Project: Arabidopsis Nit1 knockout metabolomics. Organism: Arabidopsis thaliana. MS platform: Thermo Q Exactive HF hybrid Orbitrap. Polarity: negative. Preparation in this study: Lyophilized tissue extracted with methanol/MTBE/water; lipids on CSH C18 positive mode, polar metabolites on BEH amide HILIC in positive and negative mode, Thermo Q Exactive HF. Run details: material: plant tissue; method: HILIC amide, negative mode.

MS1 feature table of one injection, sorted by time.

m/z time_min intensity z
189.0762 4.20 6.4e5 -
227.0192 4.20 4.8e5 -
136.8620 4.20 4.8e5 -
151.0027 4.20 4.2e5 -
254.0922 4.20 3.7e5 -
211.0278 4.20 3.6e5 -
317.8816 4.20 3.3e5 -
164.8352 4.20 3.2e5 -
67.0176 4.20 2.4e5 -
229.0714 4.20 2.4e5 -
114.0185 4.21 1.3e6 -
258.0255 4.21 2.7e5 -
72.9918 4.22 3.5e6 -
87.0075 4.22 2.5e6 -
309.0465 4.22 1.8e6 -
306.0468 4.22 1.7e6 -
281.0516 4.22 1.1e6 -
176.0274 4.22 7.4e5 -
263.0409 4.22 5.2e5 -
468.1305 4.22 3.6e5 -
253.9950 4.22 3.0e5 -
84.0159 4.22 2.8e5 -
113.0232 4.22 2.8e5 -
115.0025 4.23 2.9e6 -
227.0594 4.23 1.0e6 -
116.9274 4.23 7.2e5 -
254.0882 4.23 6.4e5 -
142.9908 4.23 6.2e5 -
228.9799 4.23 4.3e5 -
229.0565 4.23 3.7e5 -
94.0286 4.23 3.1e5 -
281.0703 4.23 3.1e5 -
238.0090 4.23 3.0e5 -
143.0078 4.23 2.2e5 -
87.0074 4.25 3.1e6 -
256.0196 4.25 2.5e6 -
91.0024 4.25 2.0e6 -
73.0282 4.25 1.9e6 -
172.9684 4.25 1.4e6 -
367.0408 4.25 1.3e6 -
223.0457 4.25 1.3e6 -
63.5035 4.25 1.1e6 -
143.0041 4.25 8.9e5 -
142.9676 4.25 7.6e5 -
299.1138 4.25 4.2e5 -
215.0194 4.25 4.2e5 -
390.0368 4.25 4.1e5 -
255.0129 4.25 3.9e5 -
346.9115 4.25 3.6e5 -
182.9694 4.25 3.6e5 -
166.9952 4.25 3.3e5 -
311.1689 4.25 3.2e5 -
172.3844 4.25 3.1e5 -
173.6359 4.25 3.1e5 -
373.0220 4.25 3.0e5 -
309.1017 4.25 3.0e5 -
130.9975 4.25 5.3e5 -
400.9451 4.26 6.6e5 -
67.0176 4.26 5.3e5 -
185.0084 4.26 4.8e5 -
217.0714 4.26 4.5e5 -
447.9589 4.26 2.7e5 -
165.0396 4.26 2.6e5 -
385.0519 4.26 2.6e5 -
307.0505 4.26 2.3e5 -
228.9279 4.26 2.3e5 -
101.0232 4.27 3.3e6 -
147.0289 4.27 3.2e6 -
100.9324 4.27 1.5e6 -
391.0330 4.27 1.4e6 -
114.0185 4.27 1.2e6 -
159.0290 4.27 8.0e5 -
63.5045 4.27 6.8e5 -
68.9969 4.27 6.8e5 -
409.0993 4.27 5.8e5 -
174.0152 4.27 4.5e5 -
361.1509 4.27 4.3e5 -
351.0572 4.27 3.3e5 -
78.9173 4.28 2.1e6 -
80.9153 4.28 2.1e6 -
275.0412 4.28 1.9e6 -
339.0933 4.28 1.4e6 -
353.0517 4.28 1.0e6 -
86.7561 4.28 1.0e6 -
127.0026 4.28 1.0e6 -
230.9974 4.28 9.2e5 -
183.9992 4.28 8.3e5 -
516.1515 4.28 8.0e5 -
170.9928 4.28 6.8e5 -
86.7578 4.28 5.9e5 -
141.0183 4.28 4.1e5 -
245.0069 4.28 3.9e5 -
189.0034 4.28 3.9e5 -
221.0186 4.28 3.9e5 -
303.0362 4.28 3.8e5 -
114.9911 4.28 3.7e5 -
60.9918 4.28 3.6e5 -
385.1505 4.28 3.4e5 -
154.9976 4.28 3.3e5 -
837.4848 4.28 7.6e5 1
91.2589 4.28 3.7e5 -
135.0288 4.28 3.6e5 -
124.9869 4.29 2.1e6 -
287.0045 4.29 1.7e6 -
815.5002 4.29 1.6e6 -
178.8145 4.29 8.3e5 -
259.1190 4.29 7.3e5 -
88.9868 4.29 6.9e5 -
325.0781 4.29 5.5e5 -
817.5124 4.29 3.9e5 -
282.0474 4.29 3.1e5 -
353.1092 4.29 3.1e5 -
259.0094 4.29 3.0e5 -
320.0623 4.30 4.8e5 -
111.0093 4.30 4.2e5 -
180.8122 4.30 3.8e5 -
213.0781 4.30 5.0e5 -
220.0177 4.31 1.7e6 -
816.5037 4.31 8.3e5 -
143.0032 4.31 7.2e5 -
233.8082 4.31 4.5e5 -
96.9919 4.31 3.8e5 -
193.0233 4.31 3.6e5 -
272.8572 4.31 3.0e5 -
399.0940 4.31 2.4e5 -
67.7361 4.32 1.4e6 -
143.0015 4.32 1.2e6 -
67.7373 4.32 7.7e5 -
238.0285 4.32 6.3e5 -
272.8625 4.32 5.5e5 -
231.8104 4.32 4.0e5 -
253.9388 4.32 2.9e5 -
68.2356 4.33 1.3e6 -
272.9265 4.33 8.7e5 -
68.2368 4.33 7.7e5 -
273.0268 4.33 7.4e5 -
405.7818 4.33 6.7e5 -
250.7390 4.33 5.7e5 -
254.9335 4.33 5.7e5 -
272.8663 4.33 3.7e5 -
403.7843 4.33 3.7e5 -
220.7665 4.33 6.9e5 -
173.0005 4.33 6.7e5 -
206.7887 4.33 4.1e5 -
252.7369 4.34 4.4e5 -
361.8320 4.34 2.2e5 -
288.9566 4.35 2.0e6 -
290.9545 4.35 1.9e6 1
222.7645 4.35 1.7e6 -
375.6051 4.35 1.5e6 -
296.6866 4.35 1.2e6 -
224.7626 4.35 1.1e6 -
373.6071 4.35 1.0e6 -
294.6886 4.35 9.8e5 -
377.6029 4.35 9.3e5 -
487.7063 4.35 7.0e5 -
163.0239 4.35 7.0e5 -
485.7083 4.35 6.6e5 -
252.9355 4.35 5.9e5 -
387.1299 4.35 5.1e5 -
143.0339 4.35 5.1e5 -
292.6906 4.35 4.5e5 -
143.0292 4.35 3.9e5 -
298.6843 4.35 3.2e5 -
489.7034 4.35 2.7e5 -
443.7565 4.35 2.6e5 -
178.8433 4.35 2.5e5 -
248.7410 4.35 2.5e5 -
335.0620 4.35 2.4e5 -
441.7580 4.35 2.7e5 -
240.9964 4.35 2.3e5 -
226.7607 4.36 2.8e5 -
208.7860 4.36 2.2e5 -
204.7911 4.37 3.5e5 -
397.8083 4.37 2.6e5 -
145.0132 4.37 3.8e6 -
179.0341 4.37 3.1e5 -
163.0392 4.37 2.4e5 -
135.0441 4.38 1.9e6 1
89.0231 4.38 1.8e6 -
299.1138 4.38 3.9e5 -
399.0571 4.38 3.7e5 -
338.0885 4.38 2.3e5 -
180.8122 4.39 4.3e5 -
176.8165 4.40 6.4e5 -
119.0490 4.40 4.2e5 -
227.0596 4.40 3.9e5 -
254.0311 4.40 3.2e5 -
295.1035 4.40 2.9e5 -
391.0331 4.40 2.6e5 -
87.0075 4.40 1.5e6 -
134.0461 4.40 1.0e6 -
345.1192 4.40 9.9e5 -
253.9997 4.40 3.4e5 -
259.1189 4.41 3.2e5 -
254.0032 4.41 2.4e5 -
567.2087 4.41 2.2e5 -
101.0232 4.42 1.4e6 -
132.8667 4.42 9.4e5 -
521.2033 4.42 7.3e5 1
